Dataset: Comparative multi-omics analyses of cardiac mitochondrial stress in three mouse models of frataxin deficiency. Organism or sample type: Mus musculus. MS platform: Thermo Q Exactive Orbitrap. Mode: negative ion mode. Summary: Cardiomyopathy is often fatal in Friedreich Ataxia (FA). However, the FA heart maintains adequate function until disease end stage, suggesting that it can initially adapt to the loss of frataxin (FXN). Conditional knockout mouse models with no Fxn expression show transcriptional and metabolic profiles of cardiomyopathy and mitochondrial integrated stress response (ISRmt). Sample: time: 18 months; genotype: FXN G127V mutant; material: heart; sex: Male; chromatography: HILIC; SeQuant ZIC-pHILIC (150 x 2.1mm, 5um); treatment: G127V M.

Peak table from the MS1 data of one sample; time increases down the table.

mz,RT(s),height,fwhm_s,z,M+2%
132.946,975,1.1e4,50,-,-
293.063,976,4.6e4,24,-,-
271.081,976,3.8e4,27,-,-
231.063,976,3.0e4,20,-,-
331.094,976,1.7e4,17,-,-
141.023,976,1.3e4,20,-,-
369.198,976,1.2e4,13,-,-
149.010,976,1.2e4,19,-,-
413.096,976,1.1e4,9,-,-
276.941,977,1.8e4,102,-,-
174.102,977,1.7e4,27,-,-
176.981,977,1.3e4,35,-,-
209.081,979,2.1e4,23,-,-
106.041,979,1.6e4,249,-,-
117.015,979,1.2e4,39,-,-
131.082,980,8.7e4,25,-,-
172.958,980,5.1e4,121,-,-
114.936,980,4.4e4,102,-,-
92.034,980,2.0e4,158,-,-
199.097,980,1.3e4,35,-,-
337.111,981,3.3e4,24,-,-
177.032,981,3.1e4,34,-,-
128.031,981,2.1e4,28,-,-
119.031,981,1.5e4,163,-,-
120.045,981,1.1e4,30,-,-
375.066,983,2.5e4,21,-,-
256.111,983,1.4e4,15,-,-
118.005,983,1.2e4,46,-,-
119.025,985,1.5e4,22,-,-
205.035,985,1.3e4,53,-,-
97.041,985,1.3e4,58,-,-
187.061,985,1.2e4,16,-,-
146.036,985,1.1e4,49,-,-
273.883,987,2.5e4,61,-,-
192.958,987,1.6e4,169,-,-
159.041,987,1.2e4,19,-,-
196.895,988,1.6e4,43,-,-
168.041,988,1.4e4,122,-,-
127.076,989,1.3e4,62,-,-
185.057,989,1.3e4,89,-,-
158.127,989,1.2e4,77,-,-
158.950,989,1.2e4,22,-,-
123.056,991,6.8e4,426,-,-
192.911,991,5.3e4,79,-,-
250.948,991,2.5e4,150,-,-
202.987,991,1.7e4,182,-,-
135.895,992,9.5e4,77,-,-
132.900,992,5.0e4,72,-,-
137.892,992,3.6e4,73,-,-
187.010,992,1.6e4,107,-,-
176.981,992,1.3e4,39,-,-
174.019,992,1.1e4,21,-,-
177.032,993,3.3e4,31,-,-
394.906,993,1.9e4,165,-,-
197.045,993,1.7e4,226,-,-
118.933,993,1.7e4,72,-,-
121.031,995,9.7e4,288,-,-
114.030,995,1.9e4,38,-,-
205.072,995,1.3e4,107,-,-
154.034,995,1.3e4,23,-,-
156.998,995,1.2e4,24,-,-
183.077,995,1.1e4,28,-,-
272.883,996,9.6e4,72,-,-
169.025,996,1.6e4,287,-,-
135.056,996,1.6e4,254,-,-
108.996,996,1.4e4,83,-,-
237.098,996,1.2e4,15,-,-
250.145,996,1.1e4,11,-,-
135.031,997,6.0e4,40,-,-
196.903,997,4.4e4,77,-,-
120.045,997,1.2e4,57,-,-
150.056,999,5.0e4,297,-,-
292.958,999,4.1e4,141,-,-
152.046,999,4.0e4,119,-,-
216.854,1000,1.5e4,30,-,-
166.994,1000,1.2e4,80,-,-
358.943,1003,1.5e4,96,-,-
119.025,1003,1.3e4,11,-,-
249.061,1003,1.1e4,47,-,-
196.910,1004,1.4e4,50,-,-
209.057,1004,1.3e4,47,-,-
184.938,1004,1.1e4,26,-,-
100.986,1004,1.1e4,15,-,-
128.072,1004,1.1e4,41,-,-
171.006,1006,1.4e4,26,-,-
312.903,1006,1.3e4,46,-,-
200.056,1006,1.3e4,169,-,-
196.984,1007,2.0e4,38,-,-
328.925,1008,4.3e4,95,-,-
243.062,1008,1.1e4,15,-,-
166.062,1008,1.1e4,14,-,-
334.969,1011,1.7e4,96,-,-
118.030,1011,1.7e4,179,-,-
156.925,1011,1.2e4,23,-,-
150.042,1012,1.7e4,80,-,-
119.025,1012,1.6e4,8,-,-
89.002,1012,1.2e4,182,-,-
150.001,1014,2.7e4,25,-,-
188.035,1014,1.7e4,325,-,-
82.030,1014,1.1e4,16,-,-
105.038,1015,1.7e4,276,-,-
138.067,1015,1.2e4,34,-,-
161.024,1017,4.0e4,310,-,-
130.061,1017,2.2e4,77,-,-
434.928,1017,1.6e4,60,-,-
164.998,1017,1.5e4,110,-,-
144.981,1017,1.5e4,149,-,-
83.014,1017,1.2e4,118,-,-
135.031,1018,5.1e4,20,-,-
205.025,1018,1.3e4,83,-,-
201.077,1018,1.1e4,12,-,-
179.045,1019,5.6e4,422,-,-
118.927,1019,4.2e4,76,-,-
89.027,1019,2.5e4,35,-,-
119.025,1019,1.6e4,18,-,-
206.046,1019,1.6e4,73,-,-
157.033,1019,1.3e4,23,-,-
193.062,1019,1.3e4,79,-,-
122.036,1019,1.2e4,33,-,-
169.050,1021,2.6e4,292,-,-
88.012,1021,2.0e4,295,-,-
111.028,1022,2.3e4,184,-,-
149.989,1022,1.5e4,27,-,-
191.046,1022,1.3e4,134,-,-
183.041,1022,1.1e4,42,-,-
99.045,1023,2.8e4,297,-,-
406.902,1023,2.2e4,96,-,-
158.939,1023,1.7e4,64,-,-
342.966,1023,1.4e4,63,-,-
187.072,1023,1.2e4,25,-,-
203.046,1023,1.1e4,33,-,-
177.055,1023,1.1e4,35,-,-
108.045,1025,6.2e4,420,-,-
128.038,1025,4.5e4,8,-,-
214.981,1025,3.4e4,114,-,-
213.026,1025,1.9e4,233,-,-
184.938,1025,1.1e4,23,-,-
168.067,1026,2.2e4,292,-,-
374.961,1026,1.4e4,76,-,-
198.077,1026,1.3e4,30,-,-
185.057,1026,1.2e4,29,-,-
119.947,1027,2.0e4,157,-,-
193.050,1027,1.3e4,52,-,-
144.045,1029,1.6e4,245,-,-
137.044,1029,1.6e4,69,-,-
342.978,1029,1.3e4,18,-,-
181.947,1029,1.2e4,22,-,-
299.007,1030,5.7e4,98,-,-
120.035,1030,3.3e4,207,-,-
177.034,1030,2.3e4,53,-,-
452.938,1030,1.2e4,57,-,-
201.906,1030,1.1e4,22,-,-
135.031,1032,5.0e4,15,-,-
138.031,1032,4.8e4,258,-,-
177.032,1032,3.2e4,67,-,-
122.061,1032,1.4e4,93,-,-
114.934,1033,6.3e4,79,-,-
391.021,1033,4.7e4,289,-,-
125.044,1033,2.1e4,341,-,-
150.042,1033,1.6e4,24,-,-
283.029,1034,5.3e4,144,-,-
365.032,1034,3.0e4,56,-,-
125.061,1034,1.3e4,64,-,-
198.932,1034,1.1e4,20,-,-
205.035,1034,1.1e4,19,-,-
222.028,1036,3.6e4,187,-,-
141.011,1036,2.1e4,163,-,-
156.998,1036,1.2e4,39,-,-
446.964,1037,1.9e4,27,-,-
100.986,1037,1.6e4,33,-,-
195.066,1037,1.2e4,8,-,-
196.910,1037,1.2e4,15,-,-
146.036,1037,1.2e4,16,-,-
132.057,1038,1.2e4,11,-,-
296.984,1038,1.2e4,35,-,-
291.027,1040,4.1e4,258,-,-
114.030,1040,1.5e4,18,-,-
128.030,1040,1.5e4,5,-,-
136.991,1040,1.3e4,79,-,-
135.031,1041,5.1e4,18,-,-
175.040,1041,1.5e4,179,-,-
126.905,1041,1.1e4,35,-,-
137.003,1042,8.4e4,163,-,-
440.946,1042,1.4e4,56,-,-
157.033,1042,1.2e4,19,-,-
364.961,1044,3.7e4,37,-,-
447.035,1044,1.8e4,45,-,-
463.012,1044,1.7e4,38,-,-
370.935,1044,1.4e4,16,-,-
101.981,1044,1.1e4,14,-,-
149.061,1045,5.5e4,410,-,-
143.021,1045,2.6e4,34,-,-
219.007,1045,1.7e4,89,-,-
173.118,1045,1.4e4,123,-,-
197.057,1045,1.2e4,18,-,-
173.035,1045,1.1e4,33,-,-
127.001,1047,1.1e5,60,-,-
151.040,1047,8.3e4,292,-,-
109.029,1047,7.8e4,274,-,-
128.038,1047,4.2e4,8,-,-
139.040,1047,3.0e4,342,-,-
177.048,1047,2.7e4,247,-,-
138.028,1047,2.3e4,251,-,-
118.041,1047,2.2e4,289,-,-
119.039,1047,2.0e4,72,-,-
148.023,1047,1.9e4,271,-,-
154.993,1047,1.8e4,272,-,-
208.934,1047,1.3e4,12,-,-
199.061,1047,1.1e4,11,-,-
125.047,1047,1.1e4,26,-,-
154.023,1047,1.1e4,19,-,-
256.991,1048,4.5e4,152,-,-
387.026,1048,3.2e4,24,-,-
123.045,1048,2.7e4,270,-,-
180.017,1048,2.4e4,168,-,-
113.989,1048,1.9e4,295,-,-
119.025,1048,1.7e4,12,-,-
469.029,1048,1.2e4,11,-,-
305.023,1049,6.8e4,33,-,-
143.991,1049,6.2e4,49,-,-
149.024,1049,4.9e4,417,-,-
118.969,1049,4.7e4,56,-,-
381.009,1049,3.1e4,50,-,-
142.996,1049,2.0e4,39,-,-
114.030,1049,1.7e4,10,-,-
416.972,1049,1.5e4,30,-,-
138.039,1049,1.4e4,111,-,-
183.066,1049,1.3e4,31,-,-
166.062,1049,1.2e4,8,-,-
181.009,1051,5.9e4,46,-,-
246.981,1051,4.9e4,30,-,-
163.040,1051,4.8e4,416,-,-
345.015,1051,2.5e4,22,-,-
328.984,1051,2.4e4,20,-,-
286.974,1051,1.5e4,26,-,-
132.057,1051,1.4e4,7,-,-
258.913,1051,1.2e4,18,-,-
